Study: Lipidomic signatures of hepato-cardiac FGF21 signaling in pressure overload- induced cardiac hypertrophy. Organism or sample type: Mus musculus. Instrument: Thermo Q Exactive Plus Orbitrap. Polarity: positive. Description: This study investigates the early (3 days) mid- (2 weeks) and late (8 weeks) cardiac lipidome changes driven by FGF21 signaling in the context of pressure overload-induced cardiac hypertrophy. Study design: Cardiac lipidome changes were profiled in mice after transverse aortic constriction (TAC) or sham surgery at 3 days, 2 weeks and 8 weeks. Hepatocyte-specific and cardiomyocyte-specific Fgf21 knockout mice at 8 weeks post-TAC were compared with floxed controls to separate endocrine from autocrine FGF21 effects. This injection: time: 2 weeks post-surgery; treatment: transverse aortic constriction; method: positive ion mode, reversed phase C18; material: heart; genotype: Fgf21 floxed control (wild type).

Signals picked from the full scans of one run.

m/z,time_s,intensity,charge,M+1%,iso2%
788.673,894,7.7e5,1,43,-
914.722,894,7.2e5,1,62,-
813.683,894,5.3e5,-,-,-
810.600,894,3.6e5,-,-,-
501.408,894,3.5e5,-,-,-
838.691,894,3.5e5,-,-,-
762.660,894,3.1e5,-,-,-
682.539,894,3.0e5,-,-,-
487.393,894,2.4e5,-,-,-
759.572,894,1.4e5,-,-,-
888.763,894,1.2e5,-,-,-
556.442,894,9.5e4,-,-,-
282.278,894,8.7e4,-,-,-
547.471,896,2.1e6,-,-,-
1416.980,896,8.4e5,-,-,-
1483.029,896,7.8e5,1,99,-
1445.943,896,5.5e5,-,-,-
1042.782,899,1.8e6,1,66,-
966.727,899,1.1e6,-,-,-
1008.801,899,8.3e5,1,70,-
603.512,899,6.6e5,-,-,-
614.481,899,1.3e5,-,-,-
1471.957,901,2.0e6,1,92,-
1016.768,901,1.8e6,1,73,-
890.722,901,1.7e6,1,83,-
833.472,901,1.1e6,1,48,-
902.721,901,7.5e5,-,-,-
850.498,901,5.6e5,-,-,-
369.350,901,4.9e5,-,-,-
851.482,901,4.5e5,-,-,-
297.241,901,1.0e5,-,-,-
355.283,901,9.9e4,-,-,-
634.539,903,1.5e6,1,41,-
916.714,903,6.9e5,1,57,-
874.725,903,4.0e5,1,38,-
712.644,903,3.9e5,-,-,-
842.712,903,2.0e5,-,-,-
290.159,903,1.4e5,-,-,-
914.779,903,1.4e5,-,-,-
267.158,903,1.0e5,-,-,-
167.106,903,8.2e4,-,-,-
1026.847,905,1.5e6,1,81,-
865.709,905,1.0e6,-,-,-
983.781,905,8.7e5,-,-,-
738.660,905,2.7e5,-,-,-
1429.992,905,2.3e5,-,-,-
179.106,905,1.8e5,-,-,-
704.516,905,1.6e5,-,-,-
258.278,905,1.6e5,-,-,-
784.584,905,1.0e5,-,-,-
1033.795,907,1.3e6,-,-,-
587.503,907,1.2e6,-,-,-
764.676,907,1.2e6,-,-,-
878.722,907,1.1e6,-,-,-
1437.977,907,8.3e5,1,94,-
675.535,907,3.1e5,1,60,-
648.461,907,1.3e5,-,-,-
374.341,907,1.2e5,-,-,-
227.127,907,1.1e5,-,-,-
790.691,909,1.0e6,1,56,-
651.535,909,6.9e5,1,53,-
904.738,909,6.9e5,1,72,-
908.769,909,5.6e5,-,-,-
1060.832,909,3.8e5,-,-,-
501.407,909,2.8e5,-,-,-
832.737,909,2.1e5,-,-,-
828.706,909,2.0e5,-,-,-
434.274,909,1.2e5,-,-,-
183.101,909,1.1e5,-,-,-
1416.988,911,1.2e6,1,70,-
858.754,911,9.1e5,1,59,-
547.471,911,8.5e5,-,-,-
886.783,911,7.9e5,-,-,-
867.705,911,4.6e5,-,-,-
872.768,911,2.1e5,-,-,-
1473.972,913,2.0e6,1,81,-
959.783,913,1.1e6,-,-,-
1023.818,913,9.9e5,-,-,-
1078.875,913,9.7e5,1,71,-
930.753,913,7.3e5,1,61,-
954.753,913,6.5e5,-,-,-
1050.845,913,6.1e5,1,70,-
339.288,913,6.0e5,-,-,-
619.529,913,4.1e5,-,-,-
358.367,913,2.1e5,-,-,-
854.722,915,1.8e6,1,65,-
884.769,915,1.5e6,1,54,-
1044.799,915,1.5e6,1,72,-
1009.795,915,8.0e5,-,-,-
881.741,915,3.2e5,-,-,-
636.556,915,3.1e5,1,37,-
952.831,918,1.4e6,-,-,-
976.831,918,1.2e6,1,67,72
909.770,918,5.1e5,-,-,-
804.706,918,2.4e5,-,-,-
168.102,918,1.1e5,-,-,-
985.798,920,1.4e6,-,-,-
980.854,920,1.3e6,-,-,-
950.816,920,1.2e6,1,78,-
1439.988,920,4.0e5,-,-,-
